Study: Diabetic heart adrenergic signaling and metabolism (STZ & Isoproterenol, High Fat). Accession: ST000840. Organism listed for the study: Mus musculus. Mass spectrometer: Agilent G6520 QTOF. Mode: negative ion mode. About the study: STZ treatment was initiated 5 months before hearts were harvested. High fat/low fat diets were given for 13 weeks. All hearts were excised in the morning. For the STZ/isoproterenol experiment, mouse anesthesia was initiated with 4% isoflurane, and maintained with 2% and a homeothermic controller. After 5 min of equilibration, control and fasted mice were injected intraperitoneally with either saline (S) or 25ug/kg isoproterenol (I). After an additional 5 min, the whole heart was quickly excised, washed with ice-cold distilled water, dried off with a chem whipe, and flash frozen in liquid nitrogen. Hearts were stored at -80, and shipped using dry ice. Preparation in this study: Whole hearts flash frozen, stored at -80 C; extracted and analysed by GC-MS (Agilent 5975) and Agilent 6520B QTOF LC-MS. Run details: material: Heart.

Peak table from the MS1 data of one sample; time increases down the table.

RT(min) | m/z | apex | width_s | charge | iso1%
25.72 | 276.928 | 8.1e2 | 10 | - | -
25.72 | 134.046 | 6.3e2 | 17 | - | -
25.74 | 370.871 | 1.2e3 | 35 | - | -
25.74 | 372.969 | 1.0e3 | 17 | - | -
25.76 | 475.845 | 1.0e3 | 57 | - | -
25.76 | 407.281 | 1.0e3 | 60 | - | -
25.77 | 476.841 | 8.4e2 | 26 | - | -
25.77 | 358.881 | 8.1e2 | 47 | - | -
25.77 | 304.012 | 7.1e2 | 5 | - | -
25.79 | 473.846 | 7.0e2 | 48 | - | -
25.79 | 280.904 | 6.7e2 | 15 | - | -
25.79 | 198.905 | 5.8e2 | 14 | - | -
25.81 | 233.048 | 9.7e2 | 6 | - | -
25.81 | 423.274 | 6.1e2 | 46 | - | -
25.82 | 273.883 | 1.0e3 | 88 | - | -
25.82 | 177.042 | 6.4e2 | 16 | - | -
25.84 | 316.881 | 7.3e2 | 8 | - | -
25.89 | 603.959 | 8.2e2 | 84 | - | -
25.89 | 216.916 | 6.7e2 | 40 | - | -
25.91 | 313.910 | 8.9e2 | 73 | - | -
25.91 | 441.870 | 6.6e2 | 14 | - | -
25.92 | 380.904 | 1.1e3 | 79 | - | -
25.92 | 297.824 | 6.3e2 | 11 | - | -
25.94 | 290.905 | 6.4e2 | 16 | - | -
25.96 | 578.818 | 8.4e2 | 58 | - | -
25.96 | 275.108 | 6.4e2 | 17 | - | -
25.97 | 215.914 | 6.5e2 | 38 | - | -
25.99 | 290.900 | 7.4e2 | 12 | - | -
25.99 | 691.978 | 5.8e2 | 24 | - | -
25.99 | 877.946 | 5.7e2 | 48 | - | -
26.01 | 235.926 | 5.7e2 | 6 | - | -
26.02 | 294.890 | 1.4e3 | 79 | - | -
26.06 | 195.907 | 6.5e2 | 15 | - | -
26.07 | 379.914 | 6.5e2 | 9 | - | -
26.09 | 311.908 | 1.2e3 | 94 | - | -
26.11 | 370.868 | 1.2e3 | 19 | - | -
26.11 | 273.886 | 8.4e2 | 14 | - | -
26.11 | 372.967 | 6.8e2 | 9 | - | -
26.12 | 318.887 | 1.2e3 | 82 | - | -
26.12 | 209.935 | 7.6e2 | 36 | - | -
26.12 | 500.836 | 7.4e2 | 8 | - | -
26.14 | 314.905 | 1.4e3 | 35 | - | -
26.14 | 276.933 | 9.4e2 | 29 | - | -
26.14 | 603.959 | 8.3e2 | 19 | - | -
26.14 | 442.869 | 8.1e2 | 64 | - | -
26.14 | 407.277 | 7.8e2 | 8 | - | -
26.14 | 264.009 | 6.2e2 | 21 | - | -
26.14 | 146.029 | 5.9e2 | 14 | - | -
26.16 | 518.849 | 9.1e2 | 70 | - | -
26.16 | 500.841 | 7.2e2 | 17 | - | -
26.17 | 230.916 | 1.3e3 | 47 | - | -
26.17 | 176.979 | 7.2e2 | 29 | - | -
26.19 | 330.918 | 1.4e3 | 53 | - | -
26.19 | 233.045 | 1.1e3 | 19 | - | -
26.21 | 289.910 | 1.2e3 | 33 | - | -
26.21 | 316.884 | 7.9e2 | 16 | - | -
26.21 | 332.914 | 7.6e2 | 4 | - | -
26.21 | 441.873 | 6.0e2 | 19 | - | -
26.22 | 211.932 | 6.7e2 | 23 | - | -
26.24 | 366.890 | 1.4e3 | 94 | - | -
26.25 | 177.037 | 6.2e2 | 15 | - | -
26.27 | 318.147 | 6.0e2 | 16 | - | -
26.29 | 380.907 | 9.6e2 | 12 | - | -
26.29 | 230.916 | 9.0e2 | 14 | - | -
26.29 | 247.045 | 8.5e2 | 31 | - | -
26.29 | 372.969 | 6.9e2 | 5 | - | -
26.34 | 350.864 | 1.2e3 | 11 | - | -
26.34 | 275.107 | 9.9e2 | 26 | - | -
26.35 | 490.279 | 7.9e2 | 4 | - | -
26.35 | 290.909 | 7.3e2 | 7 | - | -
26.35 | 477.267 | 6.9e2 | 4 | - | -
26.39 | 297.827 | 7.8e2 | 8 | - | -
26.39 | 661.370 | 6.3e2 | 5 | - | -
26.39 | 318.153 | 6.2e2 | 11 | - | -
26.40 | 138.939 | 1.0e3 | 55 | - | -
26.42 | 293.894 | 1.2e3 | 21 | - | -
26.44 | 592.324 | 9.9e2 | 14 | - | -
26.44 | 474.273 | 9.3e2 | 8 | - | -
26.44 | 491.268 | 8.5e2 | 7 | - | -
26.44 | 666.325 | 8.4e2 | 5 | - | -
26.44 | 283.266 | 7.3e2 | 13 | - | -
26.44 | 528.273 | 7.2e2 | 8 | - | -
26.44 | 500.266 | 6.5e2 | 9 | - | -
26.44 | 478.268 | 6.3e2 | 13 | - | -
26.45 | 574.307 | 1.2e3 | 8 | - | -
26.45 | 517.275 | 9.7e2 | 9 | - | -
26.45 | 176.897 | 7.9e2 | 9 | - | -
26.45 | 430.250 | 7.5e2 | 7 | - | -
26.45 | 177.044 | 6.2e2 | 12 | - | -
26.47 | 477.277 | 1.1e3 | 7 | - | -
26.47 | 527.280 | 9.8e2 | 13 | - | -
26.47 | 707.364 | 8.9e2 | 7 | - | -
26.47 | 646.337 | 8.2e2 | 10 | - | -
26.47 | 650.341 | 7.0e2 | 4 | - | -
26.47 | 275.103 | 5.9e2 | 13 | - | -
26.47 | 562.294 | 5.9e2 | 14 | - | -
26.49 | 472.257 | 9.8e2 | 8 | - | -
26.49 | 531.291 | 9.3e2 | 13 | - | -
26.49 | 606.333 | 9.0e2 | 11 | - | -
26.49 | 626.333 | 8.5e2 | 5 | - | -
